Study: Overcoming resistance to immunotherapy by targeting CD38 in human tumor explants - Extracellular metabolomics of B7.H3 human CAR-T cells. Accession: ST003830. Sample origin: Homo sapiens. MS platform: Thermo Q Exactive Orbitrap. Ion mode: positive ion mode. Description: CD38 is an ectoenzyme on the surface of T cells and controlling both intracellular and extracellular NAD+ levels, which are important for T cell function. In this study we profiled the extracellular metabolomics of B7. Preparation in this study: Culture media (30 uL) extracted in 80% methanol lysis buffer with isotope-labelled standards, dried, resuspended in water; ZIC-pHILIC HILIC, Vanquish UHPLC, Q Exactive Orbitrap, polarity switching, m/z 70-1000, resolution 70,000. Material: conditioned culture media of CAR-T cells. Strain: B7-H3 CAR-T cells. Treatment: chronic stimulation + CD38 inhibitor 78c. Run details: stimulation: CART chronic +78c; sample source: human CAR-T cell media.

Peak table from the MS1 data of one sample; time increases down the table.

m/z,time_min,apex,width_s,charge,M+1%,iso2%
210.061,11.25,2.5e6,9,1,7,-
309.129,11.25,2.2e6,5,-,-,-
252.993,11.25,8.9e5,25,-,-,-
342.139,11.25,6.8e5,5,-,-,-
323.156,11.27,1.5e6,13,1,13,-
181.009,11.27,7.3e5,37,-,-,-
172.108,11.27,5.0e5,15,-,-,-
414.951,11.27,4.0e5,14,-,-,-
284.197,11.27,3.8e5,39,-,-,-
231.011,11.27,3.5e5,29,-,-,-
340.087,11.29,1.3e6,14,1,14,-
362.069,11.29,4.6e5,13,-,-,-
112.087,11.32,2.8e6,34,1,8,-
419.079,11.32,3.7e5,12,-,-,-
204.148,11.34,1.2e6,15,-,-,-
138.055,11.34,1.1e6,14,-,-,-
300.108,11.34,8.7e5,10,1,15,-
158.129,11.34,6.0e5,15,-,-,-
132.066,11.36,2.8e6,21,1,6,-
132.077,11.36,1.2e6,5,-,-,-
145.097,11.36,9.1e5,37,-,-,-
231.098,11.36,8.9e5,5,-,-,-
165.088,11.36,8.4e5,43,-,-,-
299.037,11.36,7.1e5,10,-,-,-
295.114,11.36,6.5e5,5,-,-,-
127.087,11.36,6.4e5,45,-,-,-
227.103,11.36,3.4e5,69,-,-,-
258.061,11.38,6.0e5,12,-,-,-
417.064,11.38,3.9e5,12,-,-,-
127.039,11.42,9.2e5,10,-,-,-
225.016,11.42,6.9e5,10,-,-,-
283.019,11.44,9.4e5,13,-,-,-
261.037,11.44,4.9e5,10,-,-,-
243.027,11.44,4.5e5,13,-,-,-
474.088,11.46,7.3e5,24,1,24,-
236.124,11.46,5.9e5,17,-,-,-
221.150,11.46,5.3e5,13,-,-,-
247.056,11.48,9.8e5,9,1,9,-
329.047,11.48,9.2e5,10,1,10,9
434.106,11.48,7.3e5,10,-,-,-
452.081,11.48,5.2e5,10,1,18,-
467.138,11.48,3.5e5,10,-,-,-
341.047,11.50,5.5e5,12,-,-,-
309.129,11.54,2.9e6,5,-,-,-
145.061,11.56,8.4e5,18,-,-,-
381.065,11.56,6.8e5,11,-,-,-
157.080,11.56,3.9e5,60,-,-,-
392.056,11.56,3.5e5,12,-,-,-
295.094,11.58,1.8e6,13,1,19,-
464.129,11.58,1.0e6,13,1,21,-
411.111,11.58,3.9e5,13,-,-,-
229.046,11.58,3.4e5,22,-,-,-
276.155,11.65,1.0e6,11,1,10,-
273.119,11.65,3.2e5,11,-,-,-
309.129,11.67,3.7e6,5,-,-,-
342.140,11.67,2.4e6,8,-,-,-
132.077,11.67,7.9e5,5,-,-,-
131.053,11.67,6.3e5,5,-,-,-
231.098,11.67,4.0e5,7,-,-,-
192.051,11.73,8.4e5,9,-,-,-
293.102,11.73,6.0e5,14,-,-,-
273.145,11.73,5.7e5,25,1,14,-
234.077,11.73,4.9e5,59,-,-,-
173.104,11.75,1.3e6,11,1,7,-
291.155,11.75,7.4e5,25,1,13,-
331.148,11.75,5.8e5,28,1,17,-
364.099,11.85,1.6e6,13,1,14,5
238.038,11.87,5.5e5,11,1,9,-
201.984,11.89,1.5e6,12,1,3,8
319.161,11.89,6.5e5,13,1,12,-
347.072,11.89,3.4e5,11,-,-,-
619.167,11.95,2.5e6,13,1,19,9
307.077,11.95,1.4e6,12,1,12,-
147.113,11.95,8.2e5,20,-,-,-
277.103,11.95,3.3e5,13,1,15,-
123.040,11.97,1.7e6,39,1,4,14
164.067,11.97,9.1e5,15,-,-,-
320.109,11.97,4.1e5,17,1,15,-
195.025,11.99,6.3e5,9,1,12,15
164.921,12.07,3.4e5,29,-,-,-
142.939,12.11,9.9e5,20,-,-,-
249.072,12.11,6.8e5,12,1,10,-
262.888,12.11,6.5e5,9,-,-,-
183.965,12.11,3.7e5,20,-,-,-
657.236,12.17,6.4e5,41,-,-,-
292.103,12.17,5.8e5,33,1,10,-
137.983,12.17,5.0e5,14,-,-,-
201.040,12.19,6.8e5,13,1,9,-
133.028,12.21,6.6e5,8,-,-,-
248.022,12.21,4.7e5,8,-,-,-
353.998,12.23,3.5e5,12,1,17,16
274.092,12.25,1.2e6,32,1,15,-
210.061,12.25,4.6e5,9,-,-,-
256.030,12.27,6.1e5,14,1,13,15
133.097,12.28,1.8e6,4,-,-,-
297.057,12.30,6.9e5,15,1,17,14
404.026,12.30,4.6e5,15,-,-,-
215.016,12.34,1.3e6,9,1,7,-
309.129,12.40,6.2e5,5,-,-,-
191.139,12.44,1.1e6,13,1,9,-
116.066,12.44,6.2e5,15,-,-,-
163.108,12.44,5.7e5,18,-,-,-
155.079,12.46,9.8e5,15,-,-,-
133.092,12.46,5.8e5,11,-,-,-
133.093,12.46,5.1e5,19,-,-,-
70.065,12.50,3.1e6,14,1,5,-
315.153,12.50,1.5e6,15,1,12,-
177.061,12.50,1.3e6,13,-,-,-
177.087,12.50,5.5e5,14,-,-,-
265.187,12.50,4.4e5,11,-,-,-
344.185,12.56,4.9e5,14,-,-,-
189.135,12.58,2.4e6,22,1,10,-
116.074,12.58,3.9e5,16,-,-,-
133.102,12.58,3.3e5,16,-,-,-
319.077,12.62,4.0e5,12,1,12,-
123.055,12.68,5.5e5,66,-,-,-
309.129,12.68,5.0e5,8,-,-,-
255.098,12.68,4.6e5,41,-,-,-
100.087,12.68,4.5e5,40,-,-,-
313.016,12.68,3.2e5,11,-,-,-
289.151,12.73,5.9e5,28,1,12,-
171.113,12.81,3.4e6,90,-,-,-
130.086,12.81,3.2e6,14,1,7,-
123.040,12.81,1.2e6,295,1,4,-
144.102,12.81,8.4e5,14,-,-,-
190.108,12.81,8.1e5,51,-,-,-
234.077,12.81,7.8e5,85,1,8,-
309.129,12.81,5.8e5,5,-,-,-
128.954,12.81,5.6e5,45,-,-,-
142.948,12.81,4.9e5,47,-,-,-
168.139,12.81,4.4e5,83,-,-,-
342.139,12.81,3.4e5,6,-,-,-
101.071,12.83,2.7e6,30,1,6,-
251.124,12.91,3.3e5,21,-,-,-
309.129,12.95,1.4e6,6,-,-,-
203.151,12.95,8.2e5,20,1,10,-
342.140,12.95,6.9e5,9,-,-,-
309.079,12.95,5.2e5,14,1,9,-
319.161,13.03,1.5e6,27,1,14,-
309.129,13.19,1.9e6,4,-,-,-
104.071,13.19,1.7e6,59,-,-,-
148.061,13.19,1.3e6,5,-,-,-
166.071,13.19,1.1e6,39,1,7,-
342.140,13.19,1.0e6,8,-,-,-
132.077,13.19,4.9e5,5,-,-,-
133.061,13.19,4.1e5,8,-,-,-
229.130,13.27,4.6e5,28,-,-,-
133.097,13.29,1.6e6,20,-,-,-
128.071,13.31,2.9e6,58,-,-,-
145.061,13.31,2.2e6,18,1,7,-
325.161,13.31,1.1e6,14,1,15,-
165.088,13.31,4.7e5,69,-,-,-
189.135,13.33,9.6e5,14,-,-,-
487.214,13.33,6.9e5,18,1,22,-
248.143,13.33,6.3e5,27,-,-,-
110.071,13.33,6.3e5,67,-,-,-
337.172,13.35,2.8e6,79,1,14,-
137.104,13.35,1.8e6,5,-,-,-
388.175,13.35,3.2e5,14,-,-,-
342.139,13.37,4.7e5,11,-,-,-
309.129,13.37,4.5e5,14,-,-,-
246.181,13.39,3.4e6,18,1,13,-
262.140,13.39,8.2e5,28,-,-,-
130.081,13.39,6.5e5,6,-,-,-
74.097,13.39,6.0e5,95,-,-,-
157.080,13.39,3.9e5,69,-,-,-
779.518,13.39,3.4e5,15,-,-,-
779.610,13.40,3.2e5,7,-,-,-
714.560,13.42,4.0e5,16,-,-,-
147.106,13.44,2.4e6,8,-,-,-
147.118,13.44,1.7e6,19,-,-,-
714.643,13.44,7.7e5,8,-,-,-
147.159,13.44,5.8e5,10,-,-,-
131.083,13.44,5.4e5,6,-,-,-
101.107,13.46,4.4e5,16,-,-,-
147.123,13.46,4.2e5,20,-,-,-
901.798,13.46,3.7e5,16,-,-,-
315.200,13.46,3.3e5,14,-,-,-
147.119,13.48,2.1e6,19,-,-,-
191.103,13.48,1.2e6,19,-,-,-
147.092,13.48,3.8e5,7,-,-,-
207.051,13.48,3.7e5,23,-,-,-
779.700,13.48,3.3e5,22,-,-,-
169.095,13.50,3.2e6,19,-,-,-
359.164,13.50,1.2e6,19,-,-,-
112.076,13.50,8.5e5,19,-,-,-
131.084,13.50,5.9e5,6,-,-,-
714.726,13.50,5.4e5,21,-,-,-
218.187,13.50,3.8e5,22,-,-,-
191.077,13.52,3.5e6,22,-,-,-
293.218,13.52,1.0e6,15,1,16,-
154.124,13.52,8.0e5,16,-,-,-
194.085,13.54,6.0e5,22,-,-,-
90.095,13.54,3.7e5,15,-,-,-
102.091,13.54,3.3e5,19,-,-,-
315.188,13.56,5.4e5,15,-,-,-
147.094,13.56,3.9e5,9,-,-,-
136.100,13.58,3.3e5,16,-,-,-
147.064,13.60,5.6e5,8,-,-,-
99.092,13.60,4.8e5,16,-,-,-
131.084,13.60,4.7e5,7,-,-,-
83.060,13.66,2.1e6,210,-,-,-
70.065,13.73,7.1e5,7,-,-,-
128.954,13.75,4.0e5,10,-,-,-
70.065,13.81,1.7e6,5,-,-,-
128.071,13.83,3.6e6,7,-,-,-
219.083,13.83,1.6e6,12,-,-,-
178.086,13.83,3.4e5,41,-,-,-
175.096,13.85,7.7e5,6,-,-,-
74.024,13.87,5.2e5,6,-,-,-
212.151,13.87,4.8e5,18,-,-,-
175.182,13.93,2.8e6,12,-,-,-
714.642,13.93,3.9e5,10,-,-,-
81.045,13.95,4.0e5,112,-,-,-
175.104,13.97,1.0e6,12,-,-,-
73.063,13.97,6.3e5,18,-,-,-
175.057,13.99,3.5e6,8,-,-,-
719.436,13.99,2.1e6,21,-,-,-
175.105,13.99,2.0e6,25,-,-,-
198.105,13.99,6.1e5,35,-,-,-
561.298,13.99,3.3e5,24,-,-,-
175.132,14.00,3.2e6,21,-,-,-
871.565,14.00,1.3e6,16,1,50,-
104.107,14.00,7.2e5,13,-,-,-
371.201,14.00,3.5e5,23,-,-,-
545.326,14.02,2.0e6,26,1,27,-
131.129,14.02,1.1e6,25,-,-,-
893.545,14.02,6.8e5,18,1,71,-
129.114,14.02,6.4e5,16,-,-,-
87.079,14.02,4.3e5,29,-,-,-
235.098,14.02,4.0e5,22,-,-,-
114.103,14.04,1.9e6,25,-,-,-
387.187,14.04,5.4e5,24,-,-,-
359.239,14.06,8.1e5,14,-,-,-
146.093,14.06,7.8e5,25,-,-,-
157.109,14.08,3.0e6,26,-,-,-
720.437,14.08,7.2e5,20,-,-,-
84.045,14.08,4.1e5,111,-,-,-
178.086,14.08,3.8e5,34,-,-,-
368.196,14.08,3.4e5,25,-,-,-
175.144,14.10,1.9e6,30,-,-,-
213.075,14.10,8.0e5,35,-,-,-
292.198,14.10,7.2e5,18,-,-,-
128.101,14.10,5.2e5,18,-,-,-
173.104,14.10,5.1e5,27,-,-,-
174.867,14.10,4.0e5,22,-,-,-
145.108,14.12,2.7e6,17,-,-,-
74.024,14.12,5.3e5,13,-,-,-
175.059,14.14,3.0e6,10,-,-,-
184.124,14.14,8.2e5,23,-,-,-
238.115,14.14,4.9e5,32,-,-,-
741.417,14.14,4.6e5,24,-,-,-
175.182,14.16,2.6e6,8,-,-,-
179.091,14.16,9.4e5,35,-,-,-
112.087,14.18,2.6e6,28,-,-,-
180.075,14.18,4.7e5,25,-,-,-
212.151,14.20,4.9e5,20,-,-,-
194.085,14.20,4.5e5,194,-,-,-
174.088,14.20,3.8e5,7,-,-,-
393.195,14.22,9.8e5,17,-,-,-
567.307,14.22,5.6e5,16,-,-,-
147.113,14.23,3.5e6,35,-,-,-
387.210,14.23,7.5e5,29,-,-,-
113.071,14.23,4.3e5,37,-,-,-
219.083,14.29,1.5e6,17,1,10,-
415.177,14.29,3.9e5,10,-,-,-
235.057,14.29,3.8e5,15,-,-,-
130.050,14.37,8.8e5,14,-,-,-
202.180,14.39,5.8e5,303,-,-,-
253.096,14.39,5.5e5,27,-,-,-
177.087,14.41,1.2e6,34,1,14,-
89.071,14.41,8.1e5,29,-,-,-
185.092,14.43,3.5e5,187,-,-,-
128.071,14.45,3.6e6,15,-,-,-
146.081,14.45,2.4e6,66,-,-,-
112.087,14.45,2.2e6,137,-,-,-
194.118,14.45,6.4e5,187,-,-,-
152.047,14.45,6.1e5,28,-,-,-
154.109,14.45,3.5e5,78,-,-,-
144.113,14.47,5.9e5,18,-,-,-
190.132,14.47,3.6e5,20,-,-,-
171.150,14.47,3.2e5,15,-,-,-
309.129,14.51,3.7e5,5,-,-,-
129.066,14.60,5.7e5,91,-,-,-
114.091,14.62,1.6e6,33,-,-,-
235.093,14.64,7.9e5,25,-,-,-
175.113,14.66,9.3e5,11,-,-,-
70.065,14.66,4.2e5,9,-,-,-
250.140,14.72,3.5e5,25,-,-,-
309.129,14.74,1.7e6,5,-,-,-
342.140,14.74,8.8e5,6,-,-,-
104.071,14.76,2.1e6,28,-,-,-
74.060,14.76,4.9e5,161,-,-,-
187.144,14.80,3.3e5,193,-,-,-
114.092,14.82,1.8e6,15,-,-,-
144.982,14.82,5.1e5,191,-,-,-
155.107,14.82,3.5e5,189,-,-,-
104.071,14.86,1.7e6,6,-,-,-
228.196,14.96,8.3e5,193,1,16,-
309.129,14.98,6.8e5,6,-,-,-
132.077,14.98,4.7e5,5,-,-,-
116.071,15.06,1.6e6,101,-,-,-
130.086,15.06,9.6e5,77,-,-,-
309.129,15.07,3.6e6,5,-,-,-
337.172,15.07,1.3e6,130,1,13,-
132.066,15.07,9.6e5,161,1,7,-
148.061,15.07,7.2e5,7,-,-,-
180.087,15.07,5.5e5,72,-,-,-
166.071,15.07,4.9e5,96,-,-,-
132.077,15.07,4.3e5,6,-,-,-
146.081,15.09,2.7e6,181,-,-,-
110.071,15.09,5.1e5,171,-,-,-
149.071,15.15,3.3e5,199,-,-,-
309.129,15.17,6.9e5,5,-,-,-
119.082,15.35,7.6e5,43,-,-,-
309.129,15.35,5.6e5,8,-,-,-
168.139,15.41,5.4e5,187,-,-,-
120.066,15.41,5.4e5,166,-,-,-
171.113,15.43,3.0e6,83,-,-,-
114.092,15.43,2.0e6,140,-,-,-
257.933,15.43,1.0e6,18,-,-,-
190.108,15.43,8.9e5,168,-,-,-
109.101,15.43,4.1e5,187,-,-,-
128.071,15.45,3.2e6,129,-,-,-
262.888,15.47,4.6e5,19,-,-,-
239.139,15.55,1.5e6,191,-,-,-
171.113,15.61,3.0e6,19,1,10,-
104.071,15.77,2.5e6,59,1,5,-
309.129,15.94,7.9e5,5,-,-,-
342.140,15.94,3.9e5,6,-,-,-
367.183,16.04,1.5e6,63,-,-,-
284.197,16.04,4.2e5,156,-,-,-
309.129,16.12,6.8e5,5,-,-,-
132.077,16.12,3.5e5,5,-,-,-
171.113,16.16,3.1e6,57,-,-,-
128.107,16.16,4.1e5,187,-,-,-
151.601,16.18,2.0e6,20,-,-,-
172.133,16.36,2.6e6,189,-,-,-
130.159,16.38,2.0e6,202,-,-,-
158.154,16.38,5.1e5,199,-,-,-
176.103,16.38,4.8e5,25,-,-,-
133.105,16.38,4.5e5,179,-,-,-
88.076,16.40,1.2e6,165,1,5,-
74.097,16.40,6.9e5,192,-,-,-
104.071,16.46,2.4e6,80,-,-,-
152.047,16.52,6.8e5,170,-,-,-
261.121,16.70,3.2e5,151,-,-,-
163.072,16.86,1.7e6,25,1,7,-
143.040,17.13,9.5e5,184,-,-,-
374.904,17.19,4.0e5,83,-,-,-
135.077,17.29,6.1e5,19,-,-,-
105.066,17.29,3.3e5,23,-,-,-
146.165,17.31,4.0e5,32,-,-,-
544.247,17.41,7.7e5,16,-,-,-
194.115,17.43,1.1e6,11,1,12,-
234.077,17.45,1.5e6,28,-,-,-
526.236,17.45,1.1e6,26,1,27,-
144.928,17.45,7.7e5,46,-,-,-
140.972,17.45,5.4e5,14,-,-,-
180.964,17.45,4.9e5,20,-,-,-
124.087,17.49,3.3e6,7,-,-,-
104.008,17.49,8.5e5,34,-,-,-
95.060,17.49,3.2e5,6,-,-,-
234.928,17.54,8.0e5,5,-,-,-
128.946,17.58,1.4e6,30,-,-,-
812.805,17.58,4.5e5,7,-,-,-
128.937,17.60,1.0e6,24,-,-,-
466.887,17.60,4.5e5,22,-,-,-
615.814,17.62,8.1e5,24,-,-,-
209.973,17.62,4.8e5,31,-,-,-
234.821,17.62,4.5e5,32,-,-,-
128.961,17.64,1.5e6,29,-,-,-
488.843,17.64,1.2e6,24,-,-,-
128.944,17.64,9.3e5,17,-,-,-
926.786,17.64,8.0e5,24,-,-,-
812.304,17.64,7.1e5,22,-,-,-
234.902,17.64,6.4e5,11,-,-,-
907.277,17.64,6.2e5,21,-,-,-
235.013,17.64,5.5e5,30,-,-,-
739.313,17.64,4.0e5,10,-,-,-
593.833,17.66,1.2e6,23,-,-,-
634.820,17.66,1.2e6,23,-,-,-
699.796,17.66,1.2e6,23,-,-,-
526.832,17.66,1.1e6,18,-,-,-
855.766,17.66,9.7e5,18,-,-,-
102.974,17.66,8.2e5,19,-,-,-
781.303,17.66,6.9e5,25,2,95,-
865.287,17.66,6.5e5,22,2,60,-
435.856,17.66,6.2e5,25,-,-,-
784.737,17.66,4.6e5,10,-,-,-
845.275,17.66,4.2e5,9,-,-,-
765.742,17.66,4.2e5,27,-,-,-
84.964,17.66,3.6e5,22,-,-,-
408.869,17.66,3.5e5,11,-,-,-
77.642,17.66,3.5e5,21,-,-,-
780.803,17.68,2.7e6,22,1,25,-
665.821,17.68,1.7e6,23,-,-,-
234.905,17.68,1.7e6,32,-,-,-
581.838,17.68,1.5e6,21,-,-,-
758.821,17.68,1.4e6,10,-,-,-
